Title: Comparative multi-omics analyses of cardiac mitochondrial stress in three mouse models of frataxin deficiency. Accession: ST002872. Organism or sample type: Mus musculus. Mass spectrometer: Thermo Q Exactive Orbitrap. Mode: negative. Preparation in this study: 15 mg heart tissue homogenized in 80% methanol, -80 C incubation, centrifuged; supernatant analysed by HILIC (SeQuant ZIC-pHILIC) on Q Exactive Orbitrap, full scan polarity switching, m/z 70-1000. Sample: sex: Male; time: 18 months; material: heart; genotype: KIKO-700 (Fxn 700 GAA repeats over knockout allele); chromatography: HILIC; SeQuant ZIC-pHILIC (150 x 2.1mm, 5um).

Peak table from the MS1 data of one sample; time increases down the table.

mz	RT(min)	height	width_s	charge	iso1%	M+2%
281.107	8.93	2.3e4	5	-	-	-
195.041	8.93	1.4e4	19	-	-	-
120.067	8.95	8.2e4	16	-	-	-
209.030	8.95	6.0e4	17	-	-	-
248.095	8.95	4.1e4	7	-	-	-
343.187	8.95	3.9e4	7	-	-	-
308.116	8.95	2.9e4	6	-	-	-
423.175	8.95	2.8e4	9	-	-	-
265.030	8.95	2.4e4	17	-	-	-
460.111	8.95	2.2e4	21	-	-	-
215.033	8.97	9.1e4	16	-	-	-
327.129	8.97	3.1e4	12	-	-	-
198.090	8.97	2.8e4	7	-	-	-
203.030	8.97	2.5e4	47	-	-	-
137.010	8.97	2.1e4	65	-	-	-
177.048	8.97	1.7e4	55	-	-	-
173.057	8.97	1.5e4	26	-	-	-
108.974	8.97	1.2e4	28	-	-	-
142.020	8.99	1.4e5	99	-	-	-
98.967	8.99	5.9e4	25	-	-	-
249.126	8.99	5.1e4	9	-	-	-
248.035	8.99	3.7e4	17	-	-	-
217.030	8.99	3.1e4	12	-	-	-
113.060	8.99	2.4e4	111	-	-	-
242.052	8.99	1.9e4	17	-	-	-
217.014	8.99	1.7e4	33	-	-	-
206.030	8.99	1.7e4	7	-	-	-
156.043	9.02	1.2e5	19	-	-	-
262.070	9.02	1.0e5	12	-	-	-
140.986	9.02	5.1e4	14	-	-	-
202.987	9.02	4.0e4	69	-	-	-
141.023	9.02	2.1e4	34	-	-	-
208.061	9.02	1.8e4	27	-	-	-
138.039	9.02	1.7e4	32	-	-	-
201.113	9.02	1.5e4	20	-	-	-
72.993	9.04	1.2e5	198	-	-	-
112.988	9.04	7.1e4	23	-	-	-
420.059	9.04	2.4e4	9	-	-	-
322.078	9.04	2.4e4	10	-	-	-
299.073	9.04	1.9e4	7	-	-	-
181.085	9.04	1.9e4	10	-	-	-
119.031	9.04	1.6e4	14	-	-	-
374.992	9.06	7.2e4	32	-	-	-
220.996	9.06	5.5e4	75	-	-	-
338.056	9.06	3.8e4	10	-	-	-
272.054	9.06	3.4e4	10	-	-	-
162.031	9.06	3.2e4	118	-	-	-
344.072	9.06	2.6e4	10	-	-	-
249.055	9.06	2.3e4	11	-	-	-
204.030	9.06	2.1e4	58	-	-	-
238.025	9.06	2.0e4	6	-	-	-
175.051	9.06	1.7e4	7	-	-	-
156.002	9.06	1.5e4	28	-	-	-
145.041	9.06	1.3e4	12	-	-	-
359.015	9.08	7.6e4	34	1	21	-
441.018	9.08	4.8e4	37	-	-	-
138.023	9.08	2.8e4	15	-	-	-
285.026	9.08	2.3e4	42	-	-	-
180.079	9.08	2.3e4	19	-	-	-
246.057	9.08	1.6e4	9	-	-	-
185.057	9.08	1.5e4	26	-	-	-
152.072	9.08	1.4e4	11	-	-	-
170.833	9.10	7.4e4	11	-	-	-
121.944	9.10	4.0e4	19	-	-	-
154.026	9.10	3.6e4	61	-	-	-
456.995	9.10	3.5e4	33	-	-	-
159.077	9.10	3.2e4	19	-	-	-
284.030	9.10	2.3e4	43	-	-	-
188.035	9.10	1.5e4	46	-	-	-
202.026	9.12	1.4e5	87	-	-	-
172.830	9.12	4.4e4	9	-	-	-
92.928	9.12	3.3e4	18	-	-	-
356.965	9.12	2.6e4	40	-	-	-
137.967	9.12	1.6e4	56	-	-	-
83.014	9.12	1.5e4	46	-	-	-
150.948	9.12	1.4e4	16	-	-	-
234.033	9.12	1.4e4	16	-	-	-
128.018	9.12	1.2e4	26	-	-	-
168.836	9.14	5.5e4	10	-	-	-
132.982	9.14	4.0e4	49	-	-	-
166.072	9.14	3.4e4	22	-	-	-
256.996	9.14	2.9e4	40	-	-	-
141.011	9.14	2.1e4	77	-	-	-
139.023	9.14	1.8e4	69	-	-	-
127.999	9.14	1.6e4	10	-	-	-
168.914	9.14	1.3e4	10	-	-	-
181.051	9.14	1.3e4	13	-	-	-
107.025	9.14	1.3e4	21	-	-	-
124.015	9.14	1.2e4	8	-	-	-
156.991	9.16	7.3e4	98	-	-	-
176.981	9.16	6.2e4	45	-	-	-
125.991	9.16	2.5e4	11	-	-	-
148.015	9.16	2.5e4	73	-	-	-
219.992	9.16	2.0e4	22	-	-	-
125.900	9.16	1.9e4	62	-	-	-
165.055	9.16	1.6e4	39	-	-	-
168.005	9.16	1.5e4	44	-	-	-
91.031	9.16	1.3e4	11	-	-	-
192.958	9.18	1.2e5	41	-	-	-
119.947	9.18	1.1e5	37	-	-	-
